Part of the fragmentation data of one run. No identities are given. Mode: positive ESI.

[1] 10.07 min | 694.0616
85.029	11
119.049	9
147.044	100
219.065	7
249.076	20
357.976	20
358.984	41
371.956	24
375.988	52
399.988	28
411.988	24
426.003	18
438.005	8
441.998	9
452.017	5
453.998	12
460.024	18
484.009	19
487.010	11
502.020	41
504.014	51
648.055	7

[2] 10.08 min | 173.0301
104.009	6
122.020	36
132.004	32
148.977	4
150.014	100
173.030	8

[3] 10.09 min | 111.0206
79.000	15
88.005	100
97.010	14

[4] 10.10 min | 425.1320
76.902	4
92.858	5
110.874	5
147.044	6
155.104	4
156.834	5
229.049	9
288.743	5
313.105	6
342.830	5
342.974	8
345.316	5
360.985	67
374.964	82
378.996	34
384.001	41
399.382	5
402.011	8
407.122	88
425.132	100

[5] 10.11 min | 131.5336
79.000	17
79.018	7
88.005	100
97.010	12
111.021	5
115.964	13
116.972	4
122.019	6

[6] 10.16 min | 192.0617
82.015	7
86.993	4
100.025	6
110.009	34
123.964	6
128.019	100
146.030	12
151.035	11

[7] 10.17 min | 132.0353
79.000	18
79.019	7
79.997	12
88.005	100
89.003	72
97.010	18
98.008	10
99.004	4
100.014	9
111.021	8
112.018	6
115.964	15
116.972	6
117.960	8
122.020	15

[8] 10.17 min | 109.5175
79.000	17
79.997	9
88.005	100
89.003	68
97.010	12
98.008	11

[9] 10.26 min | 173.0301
104.009	6
122.020	39
130.967	4
132.004	35
148.977	5
150.014	100
173.030	8

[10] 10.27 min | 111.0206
79.000	17
88.005	100
97.010	13

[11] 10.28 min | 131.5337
79.000	19
79.019	6
88.005	100
97.010	17
111.021	7
115.964	13
122.020	5

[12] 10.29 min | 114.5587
62.024	44
69.071	6
71.030	100
73.047	5
81.996	9
82.995	7
91.001	8
92.000	12
100.025	4

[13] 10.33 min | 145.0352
62.930	8
103.956	9
104.009	10
121.966	76
122.020	100
145.035	9

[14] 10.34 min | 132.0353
79.000	18
79.019	6
79.997	13
88.005	100
89.003	83
97.010	16
98.008	11
99.004	7
100.015	5
111.021	7
112.018	4
115.964	13
116.972	6
117.960	7
122.020	14

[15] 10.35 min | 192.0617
82.014	5
100.025	8
110.009	28
123.965	6
128.019	100
146.030	11
151.035	11

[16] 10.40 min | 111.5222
79.000	19
79.997	8
88.005	100
89.003	59
97.010	12
98.008	12

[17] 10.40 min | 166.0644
81.936	5
84.012	45
101.026	6
102.022	100
115.964	9
120.033	31
124.977	7
125.038	17
130.992	6
142.967	66
143.048	6

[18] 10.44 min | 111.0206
79.000	21
88.005	100
97.010	14

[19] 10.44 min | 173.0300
99.004	5
104.009	7
122.020	38
132.004	35
150.014	100
173.030	8

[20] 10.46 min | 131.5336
79.000	21
79.019	6
88.005	100
97.010	10
115.964	11
116.972	5

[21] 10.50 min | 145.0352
62.930	9
103.956	10
104.009	6
121.966	87
122.020	100
145.035	7

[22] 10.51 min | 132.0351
79.000	15
79.018	5
79.997	10
88.005	100
89.003	68
97.010	17
98.008	11
99.004	4
100.014	6
111.021	7
112.018	8
115.964	12
116.972	4
117.960	6
122.020	9

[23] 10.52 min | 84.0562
56.050	36
67.977	5
84.056	100

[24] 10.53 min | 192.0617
82.014	7
100.025	7
110.009	29
123.965	6
128.020	100
146.030	12
151.035	13

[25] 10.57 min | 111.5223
79.000	16
79.019	5
79.997	10
88.005	100
89.003	74
97.010	14
98.008	11

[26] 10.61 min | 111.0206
79.000	18
88.005	100
97.010	12

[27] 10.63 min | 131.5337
79.000	19
88.005	100
97.010	10
111.021	5
115.964	14
122.019	4

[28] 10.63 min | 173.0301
99.004	5
104.009	8
122.020	36
130.967	4
132.004	34
148.977	6
150.014	100
173.030	8

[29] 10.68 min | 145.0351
62.930	9
103.956	10
104.009	8
121.966	100
122.020	88
145.035	7

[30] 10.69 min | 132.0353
79.000	10
79.019	4
79.997	9
88.005	100
89.003	65
97.010	13
98.008	11
100.014	8
111.021	6
112.018	7
115.964	12
117.960	8
122.020	8

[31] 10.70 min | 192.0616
82.014	5
100.025	6
110.009	28
113.964	4
123.965	6
128.020	100
146.030	11
151.035	13

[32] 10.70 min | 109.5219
74.998	6
77.999	81
86.007	4
87.005	100

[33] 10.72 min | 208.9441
72.045	44
78.985	4
84.960	25
96.996	10
117.960	13
120.048	26
125.986	5
138.058	21
143.997	6
145.000	4
146.063	5
150.022	6
164.074	8
173.074	52
181.101	6
185.928	6
191.085	29
192.069	100
203.938	8
208.944	7

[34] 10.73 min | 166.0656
84.012	41
100.024	5
101.026	7
102.022	100
120.033	23
125.038	20
138.957	6
142.967	69
143.049	8

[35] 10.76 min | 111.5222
79.000	19
79.019	4
79.997	10
88.005	100
89.003	74
97.010	15
98.008	8

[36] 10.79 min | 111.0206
79.000	20
79.018	4
88.005	100
97.010	15

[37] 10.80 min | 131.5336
79.000	24
79.019	7
88.005	100
97.010	9
111.020	5
115.965	14

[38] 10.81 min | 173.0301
99.004	4
104.009	6
122.020	40
128.951	4
130.966	5
132.004	37
148.977	6
149.980	4
150.014	100
173.030	9

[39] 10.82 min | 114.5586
62.024	36
71.030	100
79.055	5
82.995	13
91.001	14
92.000	8
94.046	6

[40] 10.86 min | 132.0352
79.000	13
79.018	6
79.997	8
88.005	100
89.003	79
97.010	15
98.008	12
100.015	4
111.020	8
112.018	8
115.964	13
117.960	8
122.020	7

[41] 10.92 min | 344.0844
166.946	10
176.930	6
194.941	100
205.968	4
212.951	38
217.957	75
235.967	15
258.983	7
265.019	6

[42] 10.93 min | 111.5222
79.000	19
79.997	14
88.005	100
89.003	66
97.010	14
98.008	10

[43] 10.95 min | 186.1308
61.011	35
75.027	16
77.006	9
79.022	24
84.960	10
93.037	17
95.017	4
107.052	7
114.956	6
115.960	4
116.972	5
117.023	4
117.980	8
118.983	5
121.987	8
127.094	12
128.951	5
145.104	37
163.115	100
186.131	12

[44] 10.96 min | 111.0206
79.000	19
88.005	100
97.010	11

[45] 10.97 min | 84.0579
56.050	59
84.056	100

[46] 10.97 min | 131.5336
79.000	29
79.018	6
88.005	100
97.010	12
115.964	17

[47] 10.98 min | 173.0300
99.004	5
104.009	8
122.020	36
128.951	4
130.967	7
132.004	38
148.977	5
150.014	100
173.030	9

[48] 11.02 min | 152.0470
79.000	20
79.018	13
88.005	100
97.010	15
100.014	8
111.021	39
115.964	11
133.975	8
138.980	9

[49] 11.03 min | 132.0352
79.000	13
79.018	6
79.997	11
88.005	100
89.003	70
97.010	14
98.008	11
100.014	6
111.021	8
115.964	16
116.972	5
117.960	8
122.019	6

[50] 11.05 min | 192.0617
82.014	7
86.993	4
96.996	4
100.025	7
110.009	31
123.965	6
128.020	100
146.030	15
151.035	12

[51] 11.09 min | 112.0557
79.997	16
89.003	100
98.008	11

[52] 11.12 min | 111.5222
79.000	22
79.997	20
88.005	100
89.003	72
97.010	11
98.008	10

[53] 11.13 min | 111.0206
79.000	20
88.005	100
97.010	11

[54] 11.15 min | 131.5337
79.000	21
79.018	8
88.005	100
97.010	13
111.021	5
115.964	14

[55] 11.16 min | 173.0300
104.009	5
122.019	38
130.967	5
131.086	5
132.004	36
148.977	7
149.977	5
150.014	100
173.030	9

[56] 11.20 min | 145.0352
62.930	13
103.956	14
104.009	4
121.966	100
122.020	57

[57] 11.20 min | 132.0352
79.000	12
79.018	7
79.997	7
88.005	100
89.002	61
97.010	15
98.008	9
111.021	9
112.018	6
115.964	11
117.960	7
122.020	4

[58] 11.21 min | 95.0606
63.023	36
71.030	10
72.029	100
83.038	4

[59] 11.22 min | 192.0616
82.014	7
96.996	5
100.025	7
110.009	33
123.965	8
128.020	100
146.030	13
151.035	15

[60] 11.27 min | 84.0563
56.050	49
84.056	100

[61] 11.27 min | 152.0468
79.000	21
79.018	13
88.005	100
97.010	15
100.014	9
111.021	43
115.964	13
133.975	9
138.980	9

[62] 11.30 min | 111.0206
79.000	18
88.005	100
97.010	11

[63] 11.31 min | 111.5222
79.000	20
79.997	16
88.005	100
89.003	70
97.010	11
98.008	8

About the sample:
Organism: Gossypium
Acquired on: Q Exactive
Preparation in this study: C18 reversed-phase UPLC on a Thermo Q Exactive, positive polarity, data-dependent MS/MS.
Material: cotton leaves
Method: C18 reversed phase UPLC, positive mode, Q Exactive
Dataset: Massive Cotton pos gutcontent faeces
